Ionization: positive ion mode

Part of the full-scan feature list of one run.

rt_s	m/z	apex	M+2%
992	532.483	2.5e1	-
992	184.987	2.1e1	-
992	497.451	1.5e1	-
992	111.516	1.3e1	-
992	384.346	1.1e1	-
992	676.656	5.6e1	-
992	550.526	5.0e1	-
992	556.569	3.1e1	-
992	273.168	2.1e1	-
992	129.988	1.6e1	-
993	604.563	5.6e1	-
993	182.189	4.8e1	-
993	540.537	4.2e1	-
993	561.507	3.1e1	-
993	685.406	8.1e0	-
993	595.586	3.9e1	-
993	569.574	2.5e1	-
993	667.684	1.9e1	-
993	519.462	1.5e1	-
994	564.551	5.3e1	-
994	644.599	5.0e1	-
994	313.238	3.5e1	-
994	659.610	3.5e1	-
994	714.671	2.9e1	-
994	250.174	1.7e1	-
994	468.446	1.5e1	-
994	111.521	7.8e0	-
994	607.588	5.1e1	-
994	603.544	4.9e1	-
994	588.535	4.2e1	-
994	683.616	2.7e1	-
995	537.504	3.3e1	-
995	665.659	3.0e1	-
995	583.596	2.7e1	-
995	149.022	1.1e1	-
995	605.562	5.0e1	-
995	674.646	4.3e1	-
995	554.566	4.2e1	-
995	508.490	2.9e1	-
995	571.482	2.1e1	-
996	632.591	5.7e1	-
996	690.674	3.6e1	-
996	598.520	3.5e1	-
996	559.500	3.0e1	-
996	666.661	4.5e1	-
996	524.509	3.6e1	-
996	595.578	3.5e1	-
996	730.695	2.1e1	-
996	769.609	1.3e1	-
997	676.649	5.0e1	-
997	540.548	4.2e1	-
997	524.519	3.9e1	-
997	690.662	3.8e1	-
997	567.565	3.7e1	-
997	445.311	3.6e1	-
997	487.361	2.4e1	-
997	507.463	2.3e1	-
997	532.484	2.3e1	-
997	112.018	1.9e1	-
997	407.333	1.9e1	-
997	715.693	1.5e1	-
997	140.999	9.6e0	-
998	644.589	4.5e1	-
998	526.525	3.8e1	-
998	136.019	1.5e1	-
998	577.548	3.5e1	-
998	623.619	3.4e1	-
998	551.523	3.3e1	-
998	112.088	3.0e1	-
998	341.268	1.8e1	-
999	596.599	5.7e1	-
999	650.641	5.6e1	-
999	662.635	5.4e1	-
999	637.641	3.7e1	-
999	688.665	3.2e1	-
999	710.653	2.5e1	-
999	584.600	1.7e1	-
999	564.537	5.7e1	-
999	552.542	5.4e1	-
999	579.554	4.2e1	-
999	609.602	4.1e1	-
999	589.531	3.8e1	-
999	639.641	2.8e1	-
999	671.590	2.7e1	-
999	539.528	2.7e1	-
1000	604.575	5.7e1	-
1000	684.600	2.6e1	-
1000	489.325	2.0e1	-
1000	498.495	2.0e1	-
1000	640.676	1.9e1	-
1000	616.569	4.7e1	-
1000	553.535	3.7e1	-
1000	557.442	2.3e1	-
1000	497.471	1.6e1	-
1000	557.557	1.1e1	-
1001	732.698	3.1e1	-
1001	643.578	2.7e1	-
1001	439.364	9.1e0	-
1001	746.554	7.1e0	-
1001	664.653	5.3e1	-
1001	635.611	4.2e1	-
1001	545.458	1.5e1	-
1001	760.755	1.3e1	-
1002	261.148	4.6e1	-
1002	621.602	4.5e1	-
1002	437.350	4.0e1	-
1002	560.511	2.9e1	-
1002	542.539	2.3e1	-
1002	593.569	4.5e1	-
1003	591.560	3.7e1	-
1003	563.523	3.6e1	-
1003	631.583	3.5e1	-
1003	585.505	2.3e1	-
1003	556.579	1.8e1	-
1003	742.683	1.8e1	-
1003	136.022	1.2e1	-
1003	596.590	4.9e1	-
1003	619.581	4.3e1	-
1003	674.635	4.1e1	-
1003	623.624	3.7e1	-
1003	102.128	3.6e1	-
1003	605.580	3.6e1	-
1003	544.466	2.0e1	-
1003	410.351	1.4e1	-
1003	143.956	1.0e1	-
1004	600.533	3.8e1	-
1004	357.257	3.7e1	-
1004	575.517	3.6e1	-
1004	520.482	2.5e1	-
1004	627.560	2.4e1	-
1004	570.594	2.0e1	-
1004	610.179	5.7e1	-
1004	718.709	3.4e1	-
1004	612.180	3.3e1	-
1004	553.549	2.7e1	-
1004	493.447	1.9e1	-
1004	707.642	1.3e1	-
1005	633.588	4.6e1	-
1005	445.318	3.0e1	-
1005	508.477	2.9e1	-
1005	666.691	2.8e1	-
1005	673.621	2.2e1	-
1005	457.326	1.4e1	-
1005	624.616	5.5e1	-
1005	564.546	5.4e1	-
1005	638.637	4.9e1	-
1005	617.570	4.6e1	-
1005	551.531	2.9e1	-
1005	669.593	2.7e1	-
1005	657.594	2.4e1	-
1006	652.651	4.6e1	-
1006	536.511	4.2e1	-
1006	661.624	3.8e1	-
1006	656.606	3.7e1	-
1006	535.496	3.0e1	-
1006	724.684	2.3e1	-
1006	558.487	2.3e1	-
1006	547.505	1.9e1	-
1006	504.436	1.3e1	-
1006	602.559	4.3e1	-
1006	597.598	3.8e1	-
1006	573.494	3.1e1	-
1006	693.696	2.4e1	-
1006	511.488	2.4e1	-
1006	751.529	2.3e1	-
1006	756.696	2.2e1	-
1006	265.961	1.7e1	-
1007	524.511	4.1e1	-
1007	686.621	3.5e1	-
1007	585.471	2.5e1	-
1007	129.990	1.9e1	-
1007	705.523	3.1e1	-
1007	624.180	3.0e1	-
1008	523.492	2.4e1	-
1008	571.475	2.1e1	-
1008	541.546	1.8e1	-
1008	102.091	1.7e1	-
1008	588.533	4.1e1	-
1008	357.258	3.8e1	-
1008	696.639	3.3e1	-
1008	512.512	2.4e1	-
1008	495.455	1.8e1	-
1008	569.456	1.4e1	-
1008	124.085	1.1e1	-
1009	629.578	3.2e1	-
1009	702.677	2.3e1	-
1009	527.518	1.8e1	-
1009	528.536	1.3e1	-
1009	609.603	5.1e1	-
1009	605.558	4.8e1	-
1009	602.549	4.5e1	-
1009	671.614	2.8e1	-
1009	677.656	2.3e1	-
1009	556.563	2.1e1	-
1009	526.410	1.6e1	-
1010	658.606	4.6e1	-
1010	617.560	4.5e1	-
1010	672.608	4.3e1	-
1010	647.606	3.7e1	-
1010	561.492	3.6e1	-
1010	610.188	2.7e1	-
1010	533.458	2.6e1	-
1010	380.333	1.8e1	-
1010	574.521	4.2e1	-
1010	540.536	4.2e1	-
1010	631.586	3.9e1	-
1010	645.604	3.2e1	-
1010	621.444	1.9e1	-
1010	555.585	1.6e1	-
1011	568.570	5.3e1	-
1011	672.644	3.5e1	-
1011	586.525	2.8e1	-
1011	399.310	2.5e1	-
1011	612.172	1.5e1	-
1011	507.463	1.4e1	-
1011	708.513	3.4e1	-
1011	512.506	3.1e1	-
1012	406.328	5.6e1	-
1012	510.504	3.5e1	-
1012	506.459	1.9e1	-
1012	928.223	9.1e0	-
1012	630.582	5.2e1	-
1012	550.526	5.0e1	-
1012	688.661	4.3e1	-
1012	560.513	3.2e1	-
1012	487.362	2.8e1	-
1013	610.616	5.7e1	-
1013	660.629	5.2e1	-
1013	656.597	3.9e1	-
1013	663.648	3.5e1	-
1013	102.125	2.8e1	-
1013	539.531	2.7e1	-
1013	597.606	2.6e1	-
1013	570.604	2.5e1	-
1013	562.522	5.2e1	-
1013	534.493	2.8e1	-
1013	722.708	1.7e1	-
1013	341.265	1.5e1	-
1014	554.559	5.6e1	-
1014	524.509	4.5e1	-
1014	652.651	4.1e1	-
1014	629.559	3.8e1	-
1014	445.300	2.6e1	-
1014	689.669	2.1e1	-
1014	701.664	1.8e1	-
1014	533.350	1.7e1	-
1014	659.601	5.1e1	-
1014	357.262	4.5e1	-
1014	615.545	4.4e1	-
1014	560.504	3.7e1	-
1014	385.296	3.4e1	-
1014	394.322	2.4e1	-
1014	691.702	1.7e1	-
1015	538.526	5.4e1	-
1015	644.595	5.4e1	-
1015	621.597	5.3e1	-
1015	522.496	4.8e1	-
1015	664.658	4.7e1	-
1015	649.646	4.0e1	-
1015	613.530	2.8e1	-
1015	585.521	2.3e1	-
1015	544.467	2.2e1	-
1015	542.567	1.9e1	-
1015	676.659	4.4e1	-
1015	579.561	3.5e1	-
1015	657.586	3.2e1	-
1015	535.492	2.8e1	-
1015	217.101	2.3e1	-
1016	670.609	3.4e1	-
1016	103.960	2.3e1	-
1016	750.510	2.2e1	-
1016	415.286	2.2e1	-
1016	732.740	2.0e1	-
1016	602.549	5.2e1	-
1016	663.477	3.2e1	-
1016	149.021	2.6e1	-
1016	550.179	2.5e1	-
1017	567.553	4.8e1	-
1017	577.541	4.2e1	-
1017	523.487	2.7e1	-
1017	443.335	2.6e1	-
1017	497.480	1.6e1	-
1017	581.572	4.7e1	-
1017	589.528	4.5e1	-
1017	385.289	3.4e1	-
1017	424.360	2.1e1	-
1017	555.560	1.8e1	-
1018	556.570	2.8e1	-
1018	544.455	2.4e1	-
1018	512.411	1.8e1	-
1018	575.526	3.6e1	-
1018	146.981	3.2e1	-
1018	436.354	2.7e1	-
1018	380.334	1.8e1	-
1018	571.593	1.3e1	-
1018	743.718	1.1e1	-
1019	682.599	3.3e1	-
1019	571.469	2.7e1	-
1019	685.613	2.3e1	-
1019	484.383	1.6e1	-
1019	407.330	1.2e1	-
1019	568.567	5.1e1	-
1019	641.547	2.6e1	-
1019	511.491	2.1e1	-
1020	647.614	5.1e1	-
1020	654.598	3.8e1	-
1020	512.498	3.2e1	-
1020	556.461	2.0e1	-
1020	261.130	1.6e1	-
1021	575.519	5.2e1	-
1021	587.514	3.9e1	-
1021	663.659	3.4e1	-
1021	673.641	3.4e1	-
1021	702.690	3.2e1	-
1021	525.505	2.9e1	-
1021	571.483	2.8e1	-
1021	709.493	2.4e1	-
1021	774.577	2.0e1	-
1021	726.624	1.8e1	-
1021	588.541	4.8e1	-
1021	672.632	4.4e1	-
1021	560.513	4.1e1	-
1021	526.530	3.9e1	-
1021	720.689	3.8e1	-
1021	686.644	3.6e1	-
1021	626.547	3.2e1	-
1021	605.417	1.7e1	-
1022	401.292	4.6e1	-
1022	570.465	4.3e1	-
1022	540.548	3.9e1	-
1022	399.308	3.1e1	-
1022	410.340	1.7e1	-
1022	377.321	1.5e1	-
1022	538.523	5.4e1	-
1022	407.324	3.7e1	-
1023	520.483	3.9e1	-
1023	146.984	3.5e1	-
1023	975.535	3.0e1	-
1023	527.416	2.1e1	-
1023	625.531	2.0e1	-
1023	533.348	1.6e1	-
1023	588.533	4.8e1	-
1023	545.473	2.1e1	-
1023	759.623	1.8e1	-
1024	961.570	5.7e1	-
1024	540.532	5.1e1	-
1024	391.282	3.9e1	-
1024	443.337	2.9e1	-
1024	668.626	4.5e1	-
1024	547.488	4.0e1	-
1024	933.520	3.7e1	-
1024	893.471	3.1e1	-
1024	854.464	1.5e1	-
1025	551.529	4.3e1	-
1025	102.128	3.5e1	-
1025	934.504	2.7e1	-
1025	640.666	1.9e1	-
1025	743.723	1.6e1	-
1025	656.594	4.8e1	-
1025	556.573	2.5e1	-
1025	528.546	2.5e1	-
1025	102.092	2.5e1	-
1025	530.447	2.3e1	-
1025	497.489	1.7e1	-
1025	748.713	1.5e1	-
1026	577.532	5.5e1	-
1026	615.546	5.0e1	-
1026	659.602	4.9e1	-
1026	512.514	4.4e1	-
1026	693.685	4.2e1	-
1026	573.493	4.1e1	-
1026	750.511	3.6e1	-
1026	716.676	3.4e1	-
1026	507.452	2.2e1	-
1026	643.572	4.3e1	-
1026	535.498	3.9e1	-
1026	273.166	2.6e1	-
1026	112.090	2.3e1	-
1027	589.531	4.7e1	-
1027	601.537	4.0e1	-
1027	720.698	3.9e1	-
1027	401.286	3.7e1	-
1027	611.621	2.5e1	-
1027	411.345	1.9e1	-
1027	486.492	1.9e1	-
1027	563.515	5.2e1	-
1027	586.517	3.8e1	-
1027	955.630	2.7e1	-
1027	493.444	2.3e1	-
1027	105.954	1.1e1	-
1028	692.680	5.7e1	-
1028	617.576	5.1e1	-
1028	526.525	4.6e1	-
1028	357.258	4.6e1	-
1028	691.667	4.2e1	-
1028	508.463	3.5e1	-
1028	556.585	3.3e1	-
1028	600.530	4.3e1	-
1028	534.497	4.2e1	-
1028	512.496	4.2e1	-
